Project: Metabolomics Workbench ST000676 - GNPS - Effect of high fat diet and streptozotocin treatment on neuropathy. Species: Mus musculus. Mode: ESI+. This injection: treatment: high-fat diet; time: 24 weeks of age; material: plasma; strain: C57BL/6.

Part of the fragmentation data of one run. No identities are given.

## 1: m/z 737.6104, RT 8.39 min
    737.613 ... 100
    370.355 ... 14
    369.355 ... 10
    702.579 ... 10
    579.538 ... 8
    59.062 ... 4
    720.600 ... 3
    720.556 ... 2
    432.298 ... 1
    315.199 ... 1

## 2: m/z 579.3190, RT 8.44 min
    301.142 ... 100

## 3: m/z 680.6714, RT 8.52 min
    680.668 ... 100
    663.456 ... 31
    59.062 ... 16
    607.393 ... 8
    551.330 ... 6
    495.267 ... 4
    604.604 ... 4
    381.300 ... 2
    662.648 ... 2
    575.504 ... 1

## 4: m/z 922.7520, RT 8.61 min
    922.758 ... 100
    644.599 ... 44
    577.524 ... 4
    301.146 ... 4
    835.587 ... 4
    727.560 ... 3
    887.741 ... 3
    864.680 ... 3
    905.727 ... 1
    862.658 ... 1

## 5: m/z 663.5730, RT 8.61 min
    663.580 ... 100
    369.353 ... 48
    495.272 ... 42
    607.396 ... 39
    551.335 ... 35
    439.206 ... 12
    295.227 ... 10
    383.141 ... 4
    161.133 ... 4
    477.444 ... 4

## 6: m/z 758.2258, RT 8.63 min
    758.224 ... 100
    184.073 ... 15
    281.049 ... 12
    503.107 ... 11
    429.088 ... 7
    341.019 ... 6
    415.040 ... 4
    355.074 ... 3
    221.083 ... 3
    147.064 ... 1

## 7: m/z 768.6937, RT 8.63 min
    768.683 ... 100
    282.279 ... 19
    389.309 ... 14
    88.113 ... 11
    627.530 ... 8
    579.535 ... 8
    750.567 ... 3
    184.073 ... 2
    751.560 ... 2
    751.533 ... 2

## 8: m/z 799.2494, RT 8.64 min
    799.251 ... 100
    391.285 ... 42
    392.288 ... 36
    149.023 ... 9
    737.447 ... 9
    279.155 ... 6
    184.069 ... 6
    167.036 ... 6
    59.062 ... 5
    636.586 ... 5

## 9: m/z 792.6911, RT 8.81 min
    792.689 ... 100
    88.112 ... 15
    775.635 ... 1
    790.130 ... 1

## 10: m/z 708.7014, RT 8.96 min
    708.699 ... 100
    409.331 ... 20
    603.532 ... 13
    59.062 ... 12
    632.634 ... 4
    435.347 ... 2
    575.510 ... 2
    411.349 ... 1
    650.643 ... 1
    691.586 ... 1

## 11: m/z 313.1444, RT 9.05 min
    149.022 ... 100
    91.054 ... 76
    313.145 ... 54
    205.086 ... 34
    269.037 ... 11
    239.079 ... 7
    105.031 ... 6
    296.186 ... 5
    277.215 ... 5
    271.943 ... 3

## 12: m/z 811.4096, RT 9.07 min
    811.411 ... 100
    709.383 ... 30
    184.073 ... 15
    185.077 ... 2
    693.355 ... 1

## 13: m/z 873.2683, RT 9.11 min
    873.270 ... 100
    786.605 ... 96
    184.076 ... 7
    268.976 ... 6
    59.061 ... 5
    813.436 ... 5
    815.643 ... 4
    758.555 ... 2

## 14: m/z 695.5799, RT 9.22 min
    695.583 ... 100
    369.353 ... 43
    580.542 ... 40
    327.236 ... 6
    147.116 ... 1
    161.131 ... 1
    309.239 ... 1
    243.211 ... 1
    367.337 ... 1
    135.116 ... 1

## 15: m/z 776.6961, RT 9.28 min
    776.695 ... 100
    88.112 ... 22
    640.633 ... 19
    675.668 ... 6
    759.736 ... 2
    360.354 ... 2
    119.027 ... 2
    369.352 ... 1
    658.644 ... 1
    774.208 ... 1

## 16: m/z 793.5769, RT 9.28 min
    711.573 ... 100
    793.584 ... 88
    680.626 ... 10
    733.571 ... 10
    757.622 ... 8
    135.004 ... 3
    697.597 ... 3
    776.593 ... 3
    343.221 ... 2
    608.577 ... 2

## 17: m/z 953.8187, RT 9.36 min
    640.630 ... 100
    279.157 ... 39
    675.670 ... 32
    205.086 ... 8
    360.353 ... 4
    149.024 ... 4
    918.745 ... 3
    846.560 ... 3
    658.630 ... 3
    936.731 ... 2

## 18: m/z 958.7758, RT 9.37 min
    680.625 ... 100
    958.781 ... 68
    301.141 ... 27
    663.455 ... 3

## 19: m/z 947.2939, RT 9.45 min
    947.291 ... 100
    887.586 ... 4
    59.062 ... 3
    709.551 ... 2
    503.374 ... 1
    880.501 ... 1
    862.571 ... 1
    847.608 ... 1
    469.364 ... 1
    680.616 ... 1

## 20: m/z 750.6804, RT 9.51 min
    750.679 ... 100
    88.112 ... 21

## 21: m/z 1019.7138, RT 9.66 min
    1019.724 ... 100
    691.465 ... 1
    836.784 ... 1
    960.786 ... 1
    673.541 ... 1
    1016.500 ... 1
    1002.774 ... 1
    937.737 ... 1
    699.542 ... 1

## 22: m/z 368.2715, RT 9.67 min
    88.112 ... 100
    89.115 ... 47
    368.267 ... 43
    90.119 ... 6
    159.118 ... 3
    102.092 ... 3
    199.971 ... 3
    351.326 ... 3
    160.118 ... 3
    323.317 ... 2

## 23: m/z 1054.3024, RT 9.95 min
    1054.303 ... 100
    355.072 ... 8
    429.092 ... 5
    184.073 ... 4
    503.113 ... 4
    281.053 ... 4
    221.083 ... 2
    341.022 ... 2
    295.103 ... 1
    1037.266 ... 1

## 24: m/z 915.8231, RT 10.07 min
    604.540 ... 100
    603.538 ... 45
    898.773 ... 23
    602.521 ... 18
    88.112 ... 13
    601.524 ... 10
    578.530 ... 7
    898.726 ... 7
    639.488 ... 6
    637.488 ... 4

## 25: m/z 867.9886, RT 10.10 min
    563.797 ... 100
    564.796 ... 71
    612.895 ... 49
    565.806 ... 38
    611.870 ... 33
    523.462 ... 18
    579.540 ... 14
    810.611 ... 12
    611.901 ... 11
    809.613 ... 10

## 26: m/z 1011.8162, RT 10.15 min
    1011.820 ... 100
    926.730 ... 17
    951.743 ... 12
    953.763 ... 8
    429.373 ... 4
    430.375 ... 4
    929.749 ... 3
    59.062 ... 3
    445.363 ... 3
    446.371 ... 2

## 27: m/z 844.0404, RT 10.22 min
    786.608 ... 100
    577.516 ... 71
    547.472 ... 63
    827.718 ... 26
    571.469 ... 21
    577.546 ... 14
    571.458 ... 14
    825.704 ... 9

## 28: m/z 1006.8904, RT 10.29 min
    1006.880 ... 100
    102.128 ... 16
    601.528 ... 1
    638.477 ... 1
    601.506 ... 1
    664.491 ... 1
    429.377 ... 1
    600.514 ... 1
    649.507 ... 1

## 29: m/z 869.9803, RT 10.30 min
    782.574 ... 100
    782.551 ... 49
    782.605 ... 30
    580.547 ... 30
    811.635 ... 27
    575.503 ... 23
    811.679 ... 22
    184.072 ... 21
    573.482 ... 21
    782.655 ... 18

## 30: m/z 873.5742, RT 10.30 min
    576.505 ... 100
    600.506 ... 97
    856.748 ... 89
    575.502 ... 78
    599.503 ... 64
    578.522 ... 57
    574.491 ... 56
    573.488 ... 36
    577.518 ... 36
    602.522 ... 34

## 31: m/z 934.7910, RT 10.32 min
    934.801 ... 100
    630.618 ... 42
    916.848 ... 25
    589.520 ... 9
    612.610 ... 5
    264.268 ... 5
    917.769 ... 4
    928.745 ... 2
    647.509 ... 2
    613.519 ... 2

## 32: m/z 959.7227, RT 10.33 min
    877.729 ... 100
    959.733 ... 64
    901.733 ... 6
    664.461 ... 3

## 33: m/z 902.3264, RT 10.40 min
    902.326 ... 100
    597.865 ... 42
    613.892 ... 25
    579.525 ... 18
    580.529 ... 14
    578.524 ... 11
    602.524 ... 7
    627.525 ... 5
    601.510 ... 5
    628.536 ... 5

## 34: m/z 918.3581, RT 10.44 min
    613.893 ... 100
    918.356 ... 75
    614.901 ... 31
    612.887 ... 31
    615.896 ... 5
    611.929 ... 4
    915.424 ... 4
    615.520 ... 3

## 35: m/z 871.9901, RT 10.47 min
    573.493 ... 100
    784.592 ... 100
    369.349 ... 71
    599.485 ... 64
    551.505 ... 51
    575.488 ... 50
    600.510 ... 45
    575.508 ... 45
    854.716 ... 36
    264.272 ... 35

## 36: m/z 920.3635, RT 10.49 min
    920.358 ... 100
    615.901 ... 49
    614.897 ... 44
    613.894 ... 21
    616.906 ... 4
    612.890 ... 1

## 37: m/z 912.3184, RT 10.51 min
    912.320 ... 100
    608.865 ... 23
    609.869 ... 22
    607.858 ... 20
    610.875 ... 15
    611.882 ... 11
    612.888 ... 7
    591.540 ... 3
    613.895 ... 3
    606.846 ... 2

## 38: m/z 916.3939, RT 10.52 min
    611.881 ... 100
    612.888 ... 95
    613.894 ... 47
    610.876 ... 15
    614.896 ... 6
    913.419 ... 3

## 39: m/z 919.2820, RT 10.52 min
    614.898 ... 100
    613.894 ... 70
    615.901 ... 10
    612.887 ... 7

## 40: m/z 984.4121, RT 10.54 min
    984.413 ... 100
    102.128 ... 13
    88.113 ... 10
    603.543 ... 1

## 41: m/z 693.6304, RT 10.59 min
    371.360 ... 100
    370.356 ... 90
    372.364 ... 45
    693.631 ... 40
    369.353 ... 30
    676.602 ... 6

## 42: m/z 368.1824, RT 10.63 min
    88.113 ... 100
    89.116 ... 42
    90.119 ... 9
    368.183 ... 7
    199.962 ... 5
    102.127 ... 4
    323.324 ... 4
    243.207 ... 4
    102.093 ... 3
    323.303 ... 2

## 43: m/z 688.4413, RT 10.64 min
    369.352 ... 100
    688.439 ... 5
    367.354 ... 4
    369.386 ... 3
    147.116 ... 3
    671.511 ... 3
    392.284 ... 3
    243.206 ... 2

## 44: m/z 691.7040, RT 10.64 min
    370.355 ... 100
    369.352 ... 91
    674.598 ... 6
    161.132 ... 5
    147.116 ... 4
    243.211 ... 4
    135.116 ... 3
    175.147 ... 3
    233.226 ... 3
    244.214 ... 3

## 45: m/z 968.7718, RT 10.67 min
    279.159 ... 100
    690.623 ... 67
    369.353 ... 64
    205.086 ... 21
    908.783 ... 19
    149.023 ... 14
    603.537 ... 8
    577.520 ... 7
    296.184 ... 5
    883.766 ... 4

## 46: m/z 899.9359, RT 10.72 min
    812.617 ... 100
    600.509 ... 76
    601.530 ... 63
    882.787 ... 55
    602.534 ... 39
    578.517 ... 36
    577.504 ... 31
    602.509 ... 29
    576.498 ... 29
    882.746 ... 24

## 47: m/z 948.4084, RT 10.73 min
    948.399 ... 100
    643.937 ... 18
    644.945 ... 16
    611.885 ... 9
    612.890 ... 7
    645.950 ... 5
    613.894 ... 3
    642.933 ... 2
    603.530 ... 1
    614.892 ... 1

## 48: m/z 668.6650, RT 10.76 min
    370.356 ... 100
    371.359 ... 78
    369.352 ... 48
    161.132 ... 3
    147.116 ... 3
    244.213 ... 2
    162.135 ... 2

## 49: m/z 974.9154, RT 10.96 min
    873.779 ... 100
    974.904 ... 73
    872.783 ... 19
    88.111 ... 5
    580.547 ... 4
    369.352 ... 2

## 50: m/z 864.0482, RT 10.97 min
    564.541 ... 100
    563.540 ... 45
    846.809 ... 19
    590.561 ... 18
    604.539 ... 11
    589.561 ... 8
    578.530 ... 5
    592.586 ... 4
    566.554 ... 3
    577.529 ... 3

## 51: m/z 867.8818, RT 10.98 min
    580.539 ... 100
    579.535 ... 75
    582.121 ... 5
    865.057 ... 4
    253.253 ... 4
    578.693 ... 3
    254.256 ... 2

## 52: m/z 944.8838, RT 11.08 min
    645.583 ... 100
    601.518 ... 75
    647.601 ... 66
    886.795 ... 39
    857.739 ... 26
    603.534 ... 18
    926.929 ... 15
    885.787 ... 14
    927.860 ... 12
    279.157 ... 11

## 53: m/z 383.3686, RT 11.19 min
    301.141 ... 100
    383.366 ... 65
    301.289 ... 5
    313.290 ... 3
    147.117 ... 3
    161.132 ... 3
    189.162 ... 2

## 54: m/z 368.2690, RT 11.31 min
    88.112 ... 100
    368.270 ... 56
    89.115 ... 45
    90.119 ... 7
    323.314 ... 3
    199.964 ... 3
    301.139 ... 2

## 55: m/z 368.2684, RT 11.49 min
    88.112 ... 100
    368.269 ... 55
    89.116 ... 47
    90.119 ... 6
    323.314 ... 3
    199.965 ... 3

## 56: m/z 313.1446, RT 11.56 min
    149.021 ... 100
    91.054 ... 65
    313.148 ... 47
    205.086 ... 34
    269.034 ... 29
    226.987 ... 14
    105.029 ... 10
    150.030 ... 6
    244.961 ... 6
    81.074 ... 4

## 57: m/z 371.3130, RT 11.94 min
    268.977 ... 100
    129.053 ... 30
    166.951 ... 29
    59.062 ... 14
    88.112 ... 13
    266.980 ... 12
    259.190 ... 11
    111.043 ... 9
    147.066 ... 9
    354.371 ... 9

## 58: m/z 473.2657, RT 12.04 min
    473.266 ... 100
    413.266 ... 18
    59.062 ... 13
    414.267 ... 11
    414.287 ... 9
    88.113 ... 5
    195.012 ... 4
    301.130 ... 4
    455.150 ... 3
    330.968 ... 3
